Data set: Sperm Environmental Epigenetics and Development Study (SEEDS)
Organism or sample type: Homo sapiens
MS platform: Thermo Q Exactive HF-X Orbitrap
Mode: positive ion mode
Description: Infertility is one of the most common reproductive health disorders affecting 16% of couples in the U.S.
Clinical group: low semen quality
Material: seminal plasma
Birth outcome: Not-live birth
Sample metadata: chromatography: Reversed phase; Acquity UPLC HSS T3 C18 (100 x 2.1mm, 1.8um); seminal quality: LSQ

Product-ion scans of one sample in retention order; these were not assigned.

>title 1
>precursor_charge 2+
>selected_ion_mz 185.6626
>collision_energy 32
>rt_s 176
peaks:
84.044: 28
84.081: 9
85.076: 18
86.097: 8
98.060: 7
98.594: 7
112.112: 97
126.055: 100
129.139: 28
138.055: 38
144.066: 34
144.998: 7
158.118: 71
168.065: 14
END

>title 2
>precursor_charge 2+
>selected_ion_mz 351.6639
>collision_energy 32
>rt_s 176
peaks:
84.045: 49
84.081: 21
101.071: 22
110.071: 62
110.096: 16
130.050: 44
136.076: 100
147.076: 54
195.116: 23
321.154: 31
321.657: 16
329.668: 25
332.172: 36
351.666: 18
END

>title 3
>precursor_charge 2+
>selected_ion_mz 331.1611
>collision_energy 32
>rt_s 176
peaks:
84.044: 14
84.081: 12
86.096: 62
102.055: 7
129.102: 34
130.050: 10
143.118: 100
171.113: 16
183.113: 8
216.134: 13
241.081: 8
258.107: 13
345.176: 10
491.246: 28
END

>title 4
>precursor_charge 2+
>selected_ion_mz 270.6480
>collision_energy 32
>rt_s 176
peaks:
70.065: 11
84.044: 100
102.055: 8
110.071: 64
112.087: 11
156.077: 47
253.457: 40
259.461: 9
268.142: 11
268.650: 15
301.164: 8
324.166: 40
332.679: 7
333.171: 10
END

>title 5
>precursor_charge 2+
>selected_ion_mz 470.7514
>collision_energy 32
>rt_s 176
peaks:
70.065: 6
74.060: 8
84.044: 10
84.081: 11
86.096: 6
110.071: 43
129.103: 6
156.076: 12
203.103: 7
345.681: 9
355.704: 8
402.221: 40
402.719: 13
470.751: 100
END

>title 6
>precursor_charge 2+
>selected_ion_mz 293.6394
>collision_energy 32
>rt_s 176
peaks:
86.096: 11
132.102: 7
136.076: 5
158.119: 5
198.112: 5
200.127: 5
210.113: 15
212.128: 13
228.123: 11
230.139: 42
246.133: 8
248.149: 9
258.134: 47
276.144: 100
END

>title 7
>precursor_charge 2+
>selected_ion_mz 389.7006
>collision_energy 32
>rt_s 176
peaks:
60.045: 24
72.081: 40
74.060: 17
84.044: 59
84.081: 50
86.097: 16
106.050: 47
110.072: 100
129.102: 41
132.987: 15
164.082: 60
244.082: 24
343.143: 22
372.186: 18
END

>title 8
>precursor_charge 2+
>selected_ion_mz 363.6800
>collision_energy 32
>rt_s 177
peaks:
84.045: 100
101.071: 21
102.055: 15
110.071: 89
129.066: 13
130.050: 70
147.077: 76
223.155: 44
241.082: 30
251.150: 46
346.164: 17
365.193: 16
434.212: 17
452.233: 14
END

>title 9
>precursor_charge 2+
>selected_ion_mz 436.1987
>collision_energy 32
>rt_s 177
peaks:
72.081: 7
110.071: 100
187.108: 17
312.169: 6
369.681: 32
370.181: 10
378.687: 19
383.678: 15
392.682: 8
427.194: 19
427.692: 9
436.199: 97
601.286: 5
629.291: 9
END

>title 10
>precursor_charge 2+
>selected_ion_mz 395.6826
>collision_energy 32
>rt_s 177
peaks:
72.081: 51
84.044: 51
84.081: 29
102.055: 25
129.102: 100
181.061: 20
227.066: 21
239.150: 21
240.134: 36
262.140: 36
337.150: 50
355.161: 35
373.172: 44
390.197: 22
END

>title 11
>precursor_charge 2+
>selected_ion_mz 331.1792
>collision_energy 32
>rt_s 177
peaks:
84.045: 6
84.081: 8
86.096: 56
129.102: 30
130.050: 6
143.118: 100
144.122: 5
171.113: 15
216.135: 13
241.081: 7
258.107: 12
345.177: 10
491.246: 31
492.248: 6
END

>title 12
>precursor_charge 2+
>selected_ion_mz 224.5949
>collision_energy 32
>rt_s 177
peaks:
84.045: 19
107.049: 46
110.072: 56
121.065: 21
136.076: 93
165.054: 15
170.077: 76
176.082: 61
193.080: 18
206.102: 39
208.032: 26
219.089: 18
227.042: 100
279.109: 21
END

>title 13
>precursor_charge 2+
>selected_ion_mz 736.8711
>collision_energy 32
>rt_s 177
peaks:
102.056: 5
129.102: 31
130.050: 3
147.077: 2
213.087: 2
239.151: 2
240.135: 8
275.172: 3
652.295: 2
663.841: 9
670.309: 3
728.366: 4
736.874: 100
874.454: 2
END

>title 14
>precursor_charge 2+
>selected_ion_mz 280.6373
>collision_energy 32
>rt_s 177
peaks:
70.065: 4
73.047: 3
84.045: 3
86.097: 3
110.072: 12
198.114: 3
216.122: 6
244.119: 7
262.130: 14
265.022: 7
267.000: 5
283.030: 15
299.062: 100
362.181: 2
END

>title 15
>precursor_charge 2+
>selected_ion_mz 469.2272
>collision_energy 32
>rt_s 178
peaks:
84.045: 35
84.081: 74
86.097: 38
88.039: 51
110.072: 61
128.070: 37
130.086: 45
147.113: 43
200.139: 60
213.127: 34
532.268: 32
591.292: 78
647.298: 100
652.826: 45
END

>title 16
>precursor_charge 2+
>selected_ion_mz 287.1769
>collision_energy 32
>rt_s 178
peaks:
70.065: 12
84.044: 10
86.097: 12
112.086: 6
175.119: 9
221.630: 9
222.126: 6
222.658: 7
230.635: 61
231.137: 10
248.647: 7
278.172: 8
278.666: 6
287.177: 100
END

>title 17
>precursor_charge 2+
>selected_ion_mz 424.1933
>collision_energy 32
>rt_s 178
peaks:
72.081: 35
84.045: 30
84.081: 25
102.055: 36
124.040: 20
129.102: 71
141.066: 71
159.077: 100
187.072: 67
239.150: 20
240.134: 25
262.140: 31
373.173: 19
661.316: 26
END

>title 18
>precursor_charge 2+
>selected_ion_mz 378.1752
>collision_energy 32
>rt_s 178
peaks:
70.065: 100
84.045: 11
86.096: 15
87.055: 13
98.024: 11
110.072: 28
113.071: 26
116.071: 56
141.066: 15
196.061: 9
255.109: 11
348.141: 13
386.213: 10
501.239: 11
END

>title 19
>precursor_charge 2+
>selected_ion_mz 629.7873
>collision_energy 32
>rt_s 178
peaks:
101.071: 8
110.072: 38
129.102: 37
157.097: 13
166.061: 11
185.093: 9
186.124: 10
251.151: 15
428.180: 8
445.240: 13
594.961: 7
621.275: 7
629.784: 100
818.889: 9
END

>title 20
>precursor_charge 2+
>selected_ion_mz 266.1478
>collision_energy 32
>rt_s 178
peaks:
70.065: 14
84.044: 82
86.096: 50
88.039: 15
101.071: 11
102.055: 28
110.071: 13
130.050: 93
147.077: 30
255.109: 100
272.135: 78
357.225: 17
385.219: 29
402.247: 13
END

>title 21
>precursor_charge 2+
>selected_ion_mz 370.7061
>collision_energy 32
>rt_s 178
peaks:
84.081: 15
86.096: 42
87.055: 14
110.071: 100
112.112: 17
129.103: 26
129.138: 18
155.093: 18
242.186: 25
249.098: 14
266.124: 23
314.167: 14
362.192: 12
370.706: 78
END

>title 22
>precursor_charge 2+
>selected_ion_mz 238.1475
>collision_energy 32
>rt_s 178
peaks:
56.050: 13
74.060: 45
84.044: 30
84.081: 37
86.096: 100
129.102: 56
130.050: 13
142.049: 15
202.071: 27
206.630: 13
220.081: 37
224.063: 40
230.150: 25
374.239: 17
END

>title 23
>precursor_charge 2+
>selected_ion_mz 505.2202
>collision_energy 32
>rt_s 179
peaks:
72.081: 65
84.044: 39
84.081: 29
102.055: 36
110.072: 37
124.040: 19
129.102: 49
141.066: 72
159.077: 100
187.072: 70
210.113: 20
403.183: 33
412.186: 19
463.203: 26
END

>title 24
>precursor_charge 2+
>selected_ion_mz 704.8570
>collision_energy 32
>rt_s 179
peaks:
110.071: 8
129.102: 3
155.118: 4
183.113: 4
200.140: 14
228.134: 6
431.272: 6
568.338: 5
591.293: 4
696.351: 10
696.843: 5
704.858: 100
824.449: 5
1181.583: 3
END

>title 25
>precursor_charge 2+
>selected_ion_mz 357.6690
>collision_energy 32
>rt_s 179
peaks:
70.065: 37
84.045: 25
84.081: 20
102.055: 16
110.072: 100
112.088: 14
129.102: 39
147.077: 18
156.077: 57
310.140: 15
336.674: 17
387.199: 13
400.705: 14
443.248: 15
END

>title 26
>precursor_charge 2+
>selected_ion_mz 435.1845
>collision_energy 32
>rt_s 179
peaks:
84.045: 8
84.081: 8
102.055: 9
124.040: 6
129.102: 13
134.044: 5
141.066: 18
159.077: 22
187.071: 12
324.164: 6
435.183: 100
550.261: 5
568.274: 6
683.294: 7
END

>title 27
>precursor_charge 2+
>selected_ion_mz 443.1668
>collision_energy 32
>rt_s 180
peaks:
84.045: 7
84.081: 11
102.055: 7
141.066: 8
159.077: 7
226.103: 13
283.616: 11
350.134: 11
376.648: 35
377.145: 16
385.654: 17
434.161: 18
434.657: 10
443.167: 100
END

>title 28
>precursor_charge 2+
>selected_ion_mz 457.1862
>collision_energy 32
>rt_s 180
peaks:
72.081: 100
84.081: 6
110.072: 35
129.103: 8
159.077: 6
169.096: 10
187.108: 13
215.103: 23
253.093: 13
277.147: 9
439.197: 9
553.202: 6
699.271: 13
814.308: 14
END

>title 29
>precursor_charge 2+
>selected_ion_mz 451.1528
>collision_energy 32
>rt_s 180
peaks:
84.045: 31
84.081: 48
102.055: 25
110.072: 33
129.103: 32
141.066: 36
159.076: 40
187.071: 27
358.119: 16
384.633: 34
393.640: 14
442.146: 33
442.628: 15
451.152: 100
END

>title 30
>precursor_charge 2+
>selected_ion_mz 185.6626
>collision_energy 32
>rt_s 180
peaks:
84.045: 27
84.081: 5
85.076: 11
96.044: 6
98.060: 8
112.112: 57
126.055: 100
129.139: 16
138.055: 45
144.066: 35
144.999: 6
158.118: 45
168.066: 15
170.997: 6
END

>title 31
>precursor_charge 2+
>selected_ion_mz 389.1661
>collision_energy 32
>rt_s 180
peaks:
72.081: 10
74.060: 11
84.045: 50
84.081: 21
88.039: 11
110.071: 39
129.102: 26
161.092: 10
164.082: 41
181.060: 12
340.641: 16
343.141: 20
345.156: 15
389.165: 100
END

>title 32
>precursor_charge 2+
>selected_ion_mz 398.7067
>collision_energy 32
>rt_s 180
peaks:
70.065: 5
84.044: 8
86.097: 7
101.071: 5
110.072: 100
130.050: 6
147.076: 8
155.093: 6
249.099: 5
269.131: 5
381.191: 11
398.707: 80
531.288: 6
659.346: 8
END

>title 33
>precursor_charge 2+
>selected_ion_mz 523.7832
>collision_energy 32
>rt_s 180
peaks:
84.081: 19
110.071: 9
117.103: 19
129.102: 28
211.108: 11
228.134: 19
410.221: 15
465.244: 9
477.240: 11
523.783: 100
576.312: 16
691.339: 21
819.435: 26
820.436: 9
END

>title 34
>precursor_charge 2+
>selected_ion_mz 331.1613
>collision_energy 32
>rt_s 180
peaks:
72.081: 14
84.044: 18
84.081: 12
86.096: 56
102.055: 11
129.102: 40
130.050: 9
143.118: 100
171.113: 18
183.113: 14
216.134: 13
258.105: 13
345.175: 9
491.246: 36
END

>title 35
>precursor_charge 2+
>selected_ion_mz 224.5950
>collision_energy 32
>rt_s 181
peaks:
86.060: 8
116.069: 5
128.070: 6
136.075: 6
170.079: 8
188.091: 14
206.103: 38
207.032: 21
208.033: 29
209.033: 12
210.011: 9
227.042: 100
228.022: 16
229.008: 12
END

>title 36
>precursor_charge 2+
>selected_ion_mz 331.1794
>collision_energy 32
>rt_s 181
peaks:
72.081: 15
84.045: 19
84.081: 12
86.097: 60
102.056: 11
129.103: 41
130.050: 11
143.118: 100
171.113: 17
183.113: 16
216.135: 13
258.106: 14
345.177: 9
491.246: 33
END

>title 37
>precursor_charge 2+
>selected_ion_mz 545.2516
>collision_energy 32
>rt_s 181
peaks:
84.044: 29
84.081: 20
101.071: 26
110.072: 61
129.102: 27
154.098: 17
155.081: 30
182.093: 20
276.156: 19
311.134: 17
536.248: 60
536.742: 100
537.241: 31
545.251: 38
END

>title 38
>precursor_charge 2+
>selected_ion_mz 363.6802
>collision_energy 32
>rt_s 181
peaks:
84.044: 96
101.071: 28
102.055: 27
110.072: 60
129.102: 23
136.076: 100
155.081: 53
182.092: 23
183.076: 18
195.088: 28
276.156: 20
357.835: 34
358.164: 22
437.192: 27
END

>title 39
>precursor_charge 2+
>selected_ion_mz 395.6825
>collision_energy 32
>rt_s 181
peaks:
72.081: 47
84.045: 61
84.081: 34
101.071: 23
102.055: 25
110.072: 29
129.102: 100
136.076: 25
240.134: 33
262.139: 30
337.150: 49
355.160: 32
373.172: 39
390.197: 23
END

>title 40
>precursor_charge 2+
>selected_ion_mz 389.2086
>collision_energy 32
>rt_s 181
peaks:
70.065: 49
72.081: 63
74.060: 50
84.044: 100
84.081: 71
101.071: 40
110.072: 77
116.071: 45
129.103: 75
161.092: 54
164.082: 50
189.087: 38
340.641: 68
490.263: 39
END

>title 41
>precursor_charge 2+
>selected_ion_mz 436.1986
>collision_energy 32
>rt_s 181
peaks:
84.045: 13
84.081: 14
102.055: 9
110.071: 100
129.102: 15
159.076: 12
187.108: 11
369.679: 23
378.687: 15
383.678: 12
409.709: 14
418.184: 9
427.185: 20
436.198: 97
END

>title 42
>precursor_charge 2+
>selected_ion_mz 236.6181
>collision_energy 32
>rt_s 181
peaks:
73.047: 12
84.081: 19
107.051: 10
130.086: 11
136.076: 9
165.054: 13
182.081: 8
188.968: 10
192.964: 12
204.965: 15
206.982: 15
207.070: 22
222.978: 25
223.063: 100
END

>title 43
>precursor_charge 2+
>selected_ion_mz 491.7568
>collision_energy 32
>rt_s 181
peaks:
84.081: 23
86.097: 23
87.055: 27
110.071: 51
129.102: 44
132.077: 25
246.145: 12
249.098: 12
266.125: 15
370.706: 11
426.212: 15
426.706: 11
483.245: 29
491.757: 100
END

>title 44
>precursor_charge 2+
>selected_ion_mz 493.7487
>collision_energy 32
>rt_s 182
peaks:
84.045: 8
84.081: 10
102.055: 6
110.071: 64
129.102: 13
195.086: 19
216.134: 4
290.162: 7
308.172: 5
432.221: 6
441.225: 5
484.744: 7
485.240: 4
493.749: 100
END

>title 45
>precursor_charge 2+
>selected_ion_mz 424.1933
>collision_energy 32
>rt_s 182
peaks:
72.081: 26
84.045: 21
84.081: 21
101.071: 20
102.055: 32
129.102: 67
141.066: 78
159.077: 100
187.072: 76
239.151: 23
240.136: 25
262.138: 28
373.174: 20
661.309: 37
END

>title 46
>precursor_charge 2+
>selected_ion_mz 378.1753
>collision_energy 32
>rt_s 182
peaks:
70.065: 100
84.045: 12
87.055: 10
88.039: 15
96.045: 11
98.024: 17
110.072: 21
113.071: 29
116.071: 67
141.066: 18
255.109: 14
348.144: 15
386.209: 15
501.238: 15
END

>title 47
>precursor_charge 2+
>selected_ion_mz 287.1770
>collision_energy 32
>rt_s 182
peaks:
70.065: 11
84.045: 12
86.096: 11
175.119: 10
221.631: 8
222.124: 7
222.657: 8
225.646: 6
230.635: 58
231.136: 11
248.647: 8
278.172: 8
278.667: 6
287.177: 100
END

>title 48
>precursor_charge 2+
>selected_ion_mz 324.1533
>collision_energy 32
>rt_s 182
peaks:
70.065: 16
72.081: 30
84.044: 16
88.039: 20
102.055: 16
112.087: 12
127.087: 18
130.050: 11
142.086: 15
148.061: 11
187.108: 100
415.194: 10
433.204: 53
434.207: 9
END

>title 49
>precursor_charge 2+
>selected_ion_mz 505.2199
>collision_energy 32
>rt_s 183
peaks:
72.081: 36
84.045: 30
84.081: 21
101.071: 17
102.055: 32
124.040: 22
129.102: 40
141.066: 68
159.077: 100
187.072: 76
210.113: 20
463.196: 34
478.202: 18
534.240: 19
END

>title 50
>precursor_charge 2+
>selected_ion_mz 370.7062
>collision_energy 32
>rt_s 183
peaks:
70.065: 30
84.081: 24
85.076: 15
86.096: 36
110.071: 100
112.087: 25
112.112: 31
129.103: 24
129.138: 32
155.093: 15
213.208: 15
242.187: 44
266.124: 21
370.706: 66
END

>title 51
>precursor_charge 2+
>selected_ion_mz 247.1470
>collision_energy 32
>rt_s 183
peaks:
84.045: 26
84.081: 28
86.097: 21
129.103: 6
132.103: 9
136.076: 100
148.585: 9
152.107: 7
164.123: 8
201.128: 20
202.086: 28
218.150: 25
229.127: 7
230.138: 14
END

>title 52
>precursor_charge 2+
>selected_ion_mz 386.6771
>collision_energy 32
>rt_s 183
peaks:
70.065: 22
72.081: 19
84.044: 34
84.081: 37
102.055: 18
110.072: 33
129.102: 66
226.120: 32
239.151: 17
240.135: 26
241.130: 36
262.140: 23
337.150: 100
373.174: 28
END

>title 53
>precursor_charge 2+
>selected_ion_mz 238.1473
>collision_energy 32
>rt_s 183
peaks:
74.060: 37
84.044: 38
84.081: 28
86.096: 81
129.102: 57
130.050: 21
142.050: 28
202.071: 59
208.070: 18
220.082: 71
224.064: 100
230.149: 21
344.191: 19
374.236: 22
END

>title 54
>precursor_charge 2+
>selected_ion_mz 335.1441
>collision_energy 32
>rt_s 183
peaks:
70.066: 15
72.081: 12
112.086: 12
115.086: 10
187.108: 44
215.103: 9
239.150: 14
241.130: 11
335.148: 54
416.176: 14
532.273: 47
533.273: 9
647.301: 100
648.301: 29
END

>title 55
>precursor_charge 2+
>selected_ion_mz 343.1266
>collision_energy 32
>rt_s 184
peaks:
184.068: 18
185.103: 17
205.079: 70
214.084: 85
223.090: 24
255.604: 15
269.600: 50
278.606: 36
325.116: 25
325.614: 14
334.121: 49
334.618: 22
343.127: 100
367.130: 16
END

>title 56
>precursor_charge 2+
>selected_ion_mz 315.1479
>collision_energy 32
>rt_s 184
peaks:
70.065: 30
72.081: 41
84.044: 32
88.039: 26
102.055: 29
112.087: 21
127.087: 25
130.050: 23
141.102: 16
142.086: 16
157.109: 24
187.108: 100
397.183: 24
415.193: 65
END

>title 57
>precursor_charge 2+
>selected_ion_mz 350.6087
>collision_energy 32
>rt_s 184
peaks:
84.044: 35
102.055: 59
112.088: 12
130.050: 13
185.103: 18
263.589: 39
277.587: 52
286.590: 14
290.103: 19
299.107: 100
299.609: 29
342.108: 13
350.608: 12
425.123: 36
END

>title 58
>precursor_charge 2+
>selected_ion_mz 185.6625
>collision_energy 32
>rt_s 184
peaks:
58.065: 6
84.045: 19
84.081: 9
85.076: 19
86.096: 8
97.028: 9
112.112: 100
126.055: 70
129.139: 25
130.123: 6
138.055: 29
144.066: 26
158.118: 73
168.065: 10
END

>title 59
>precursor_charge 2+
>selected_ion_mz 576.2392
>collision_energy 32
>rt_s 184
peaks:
110.071: 100
138.066: 6
164.118: 13
209.140: 35
237.134: 24
253.093: 8
452.681: 12
516.712: 16
517.208: 7
567.236: 6
567.727: 7
576.240: 79
652.269: 7
915.349: 8
END

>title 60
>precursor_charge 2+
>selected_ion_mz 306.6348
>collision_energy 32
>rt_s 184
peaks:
70.065: 35
72.081: 48
84.044: 100
102.055: 65
112.087: 29
130.050: 67
148.060: 32
152.070: 53
241.082: 47
259.093: 55
294.145: 34
306.636: 29
336.167: 46
397.184: 32
END

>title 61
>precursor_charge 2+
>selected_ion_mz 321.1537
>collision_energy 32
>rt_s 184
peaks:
70.065: 100
110.072: 11
113.070: 16
114.055: 9
116.071: 63
196.060: 10
255.603: 13
321.158: 12
352.128: 9
386.215: 11
466.182: 10
511.230: 8
527.214: 11
581.231: 9
END

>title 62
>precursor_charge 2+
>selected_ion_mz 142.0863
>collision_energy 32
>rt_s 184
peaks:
55.055: 21
68.049: 11
82.065: 92
86.060: 66
94.065: 16
96.044: 12
96.081: 48
98.096: 21
100.075: 35
110.072: 17
114.091: 13
124.076: 27
125.023: 16
142.086: 100
END

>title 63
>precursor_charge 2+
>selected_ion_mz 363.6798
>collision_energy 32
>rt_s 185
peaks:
84.044: 100
84.081: 17
101.071: 23
102.055: 20
110.072: 82
129.066: 14
130.050: 62
136.076: 26
147.077: 56
178.134: 13
223.155: 33
241.085: 19
251.150: 37
365.192: 13
END

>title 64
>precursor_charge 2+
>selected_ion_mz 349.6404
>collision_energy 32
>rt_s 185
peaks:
74.060: 25
84.044: 42
88.039: 28
102.055: 23
110.072: 100
120.066: 22
136.039: 22
140.034: 23
203.064: 19
221.104: 25
249.096: 31
332.117: 26
341.122: 18
368.159: 23
END

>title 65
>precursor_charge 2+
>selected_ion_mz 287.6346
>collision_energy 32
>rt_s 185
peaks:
60.056: 15
70.065: 63
84.044: 23
86.096: 23
110.072: 21
112.087: 22
136.076: 39
152.592: 17
175.119: 62
229.153: 15
230.635: 100
231.136: 22
257.125: 20
271.176: 35
END

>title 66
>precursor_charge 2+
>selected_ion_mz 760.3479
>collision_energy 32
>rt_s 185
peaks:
110.071: 21
129.102: 3
253.092: 6
292.131: 3
482.157: 3
645.812: 10
646.312: 4
669.815: 3
751.352: 4
751.835: 9
752.320: 3
760.350: 100
1038.528: 3
1153.562: 4
END

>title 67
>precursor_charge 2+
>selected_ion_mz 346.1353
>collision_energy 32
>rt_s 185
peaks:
70.028: 27
70.065: 24
84.044: 76
84.080: 32
88.039: 28
102.054: 25
110.071: 62
236.137: 35
328.106: 37
336.132: 38
346.133: 100
351.166: 26
393.186: 33
669.294: 54
END

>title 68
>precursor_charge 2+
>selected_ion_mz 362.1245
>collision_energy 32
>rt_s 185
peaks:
70.029: 24
70.065: 23
84.045: 59
84.080: 28
88.039: 32
110.071: 100
136.076: 19
230.139: 25
270.131: 17
316.139: 78
328.097: 45
328.598: 18
337.104: 56
337.603: 24
END

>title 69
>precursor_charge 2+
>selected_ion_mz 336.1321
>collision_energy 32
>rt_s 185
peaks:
70.065: 25
84.044: 27
112.087: 22
187.108: 41
239.150: 21
248.608: 25
262.604: 25
313.129: 24
318.124: 23
327.125: 26
336.131: 100
533.272: 25
648.307: 79
649.297: 20
END

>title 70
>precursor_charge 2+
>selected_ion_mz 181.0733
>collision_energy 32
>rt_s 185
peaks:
84.960: 8
105.935: 5
119.073: 4
121.008: 2
126.555: 2
128.552: 5
135.068: 100
135.570: 14
136.076: 5
139.018: 2
149.961: 7
165.055: 3
167.972: 2
181.070: 4
END

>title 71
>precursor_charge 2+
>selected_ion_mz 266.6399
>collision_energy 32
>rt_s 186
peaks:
70.065: 24
72.081: 100
84.044: 68
84.081: 23
86.097: 28
102.055: 37
110.072: 57
130.051: 35
156.078: 22
238.987: 28
239.153: 36
248.109: 45
249.098: 23
433.202: 48
END

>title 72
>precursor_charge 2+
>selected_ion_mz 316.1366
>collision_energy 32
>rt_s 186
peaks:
70.065: 6
72.081: 8
84.044: 8
88.039: 6
130.050: 6
143.031: 9
154.084: 6
187.107: 14
196.094: 28
226.106: 9
286.126: 17
298.128: 6
316.137: 100
416.200: 8
END

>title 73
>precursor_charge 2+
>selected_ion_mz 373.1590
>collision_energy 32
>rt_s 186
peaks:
70.029: 41
70.065: 100
84.045: 49
84.081: 32
88.040: 18
102.055: 39
110.072: 51
116.071: 60
129.103: 38
130.051: 20
136.076: 19
217.082: 36
255.108: 17
501.243: 64
END

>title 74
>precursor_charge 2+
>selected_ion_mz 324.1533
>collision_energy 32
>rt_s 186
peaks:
70.065: 15
72.081: 25
84.044: 16
88.039: 20
102.055: 18
127.087: 16
130.051: 12
142.086: 20
170.081: 9
187.108: 100
241.131: 12
306.637: 11
433.204: 75
434.208: 12
END

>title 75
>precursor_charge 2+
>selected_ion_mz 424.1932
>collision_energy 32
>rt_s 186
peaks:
72.081: 34
84.044: 34
84.081: 32
101.071: 19
102.055: 32
124.040: 22
129.102: 69
141.066: 70
159.076: 100
187.072: 69
239.148: 19
240.134: 24
262.139: 32
661.320: 28
END

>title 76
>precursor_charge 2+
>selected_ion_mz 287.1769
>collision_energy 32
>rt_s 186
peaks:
70.065: 11
84.045: 13
86.097: 13
112.087: 7
166.114: 7
175.119: 9
221.630: 13
222.656: 9
230.635: 66
231.137: 13
248.649: 7
278.174: 7
278.667: 7
287.177: 100
END

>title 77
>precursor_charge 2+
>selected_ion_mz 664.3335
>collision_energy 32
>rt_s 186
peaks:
110.071: 13
129.102: 19
130.050: 5
147.077: 9
246.145: 4
541.766: 9
582.294: 9
582.792: 5
591.299: 13
591.799: 5
643.307: 4
655.330: 6
655.828: 6
664.333: 100
END

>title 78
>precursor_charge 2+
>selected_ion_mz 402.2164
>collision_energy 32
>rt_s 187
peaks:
72.081: 100
84.044: 13
84.081: 15
101.071: 6
117.102: 15
129.102: 15
130.050: 22
147.077: 28
211.108: 7
228.134: 12
234.108: 10
240.133: 5
402.218: 16
576.298: 13
END

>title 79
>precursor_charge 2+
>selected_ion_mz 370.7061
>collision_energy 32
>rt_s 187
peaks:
84.081: 20
85.076: 37
86.096: 28
110.071: 69
112.112: 63
129.104: 20
129.139: 75
155.094: 11
158.118: 15
213.207: 27
242.186: 100
266.124: 15
314.165: 10
370.705: 55
END

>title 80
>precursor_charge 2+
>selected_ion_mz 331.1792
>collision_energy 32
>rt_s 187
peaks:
72.081: 15
84.044: 34
84.081: 16
86.097: 52
102.055: 19
129.102: 47
130.050: 14
143.118: 100
171.113: 14
183.113: 28
211.106: 20
216.135: 13
258.106: 15
491.248: 32
END

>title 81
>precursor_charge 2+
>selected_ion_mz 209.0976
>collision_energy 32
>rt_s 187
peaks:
103.054: 6
110.071: 31
120.081: 100
121.085: 6
156.077: 46
162.968: 4
176.984: 8
183.914: 4
191.082: 5
194.941: 4
213.099: 6
227.021: 13
229.002: 13
270.121: 13
END

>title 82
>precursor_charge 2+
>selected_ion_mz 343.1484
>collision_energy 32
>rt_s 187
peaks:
60.045: 20
70.065: 100
72.081: 14
84.045: 19
88.039: 33
110.071: 29
112.087: 13
116.071: 55
205.078: 25
214.085: 29
269.598: 23
278.607: 14
334.120: 16
470.753: 12
END

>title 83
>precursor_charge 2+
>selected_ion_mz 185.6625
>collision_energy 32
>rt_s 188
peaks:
58.065: 7
84.044: 18
84.081: 9
85.076: 18
97.029: 12
112.112: 100
126.055: 65
129.139: 26
130.123: 7
138.055: 26
144.065: 22
158.118: 73
168.066: 10
177.150: 7
END

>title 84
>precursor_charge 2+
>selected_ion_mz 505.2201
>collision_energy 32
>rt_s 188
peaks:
72.081: 49
84.045: 46
84.081: 44
102.055: 38
129.102: 91
141.066: 63
159.077: 100
187.072: 81
247.070: 27
457.197: 41
463.197: 86
463.696: 27
478.206: 37
496.215: 27
END

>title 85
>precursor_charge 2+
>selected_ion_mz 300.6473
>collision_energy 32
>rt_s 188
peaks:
84.045: 30
84.081: 85
110.072: 69
128.071: 35
130.051: 54
130.086: 72
136.076: 84
147.076: 100
147.113: 35
213.124: 35
282.051: 68
283.045: 40
284.035: 28
310.140: 76
END

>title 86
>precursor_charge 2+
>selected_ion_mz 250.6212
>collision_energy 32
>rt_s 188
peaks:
70.065: 47
103.039: 25
112.087: 26
114.103: 34
123.044: 46
136.076: 75
147.044: 26
165.055: 100
172.060: 39
175.119: 61
182.081: 42
206.979: 24
232.073: 29
319.160: 36
END

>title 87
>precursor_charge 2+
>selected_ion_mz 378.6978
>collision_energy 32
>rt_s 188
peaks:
55.055: 13
65.536: 13
72.081: 60
74.060: 17
84.044: 24
84.081: 36
86.097: 16
95.568: 12
110.071: 100
129.103: 33
156.077: 21
187.144: 24
251.154: 14
584.102: 14
END

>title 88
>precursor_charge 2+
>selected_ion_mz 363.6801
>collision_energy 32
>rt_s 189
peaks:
60.045: 19
72.081: 15
84.045: 25
85.076: 31
86.097: 26
106.050: 17
110.072: 21
130.051: 18
143.118: 100
156.150: 31
171.113: 37
175.072: 28
193.082: 99
258.146: 15
END

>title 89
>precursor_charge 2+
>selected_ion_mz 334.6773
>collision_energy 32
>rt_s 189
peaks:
70.065: 5
83.061: 5
110.072: 100
155.094: 5
175.120: 8
260.617: 5
278.136: 35
278.637: 7
288.203: 6
317.160: 6
334.678: 66
403.230: 5
418.204: 8
531.288: 14
END

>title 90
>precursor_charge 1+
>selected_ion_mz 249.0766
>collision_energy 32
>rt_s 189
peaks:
213.054: 1
231.066: 5
249.077: 100
END

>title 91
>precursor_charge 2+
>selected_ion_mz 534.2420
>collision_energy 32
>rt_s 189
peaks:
84.045: 26
84.081: 23
101.071: 13
110.072: 32
129.102: 38
195.076: 8
213.087: 5
218.151: 9
241.083: 11
369.142: 6
525.238: 6
525.730: 10
534.243: 100
635.239: 6
END
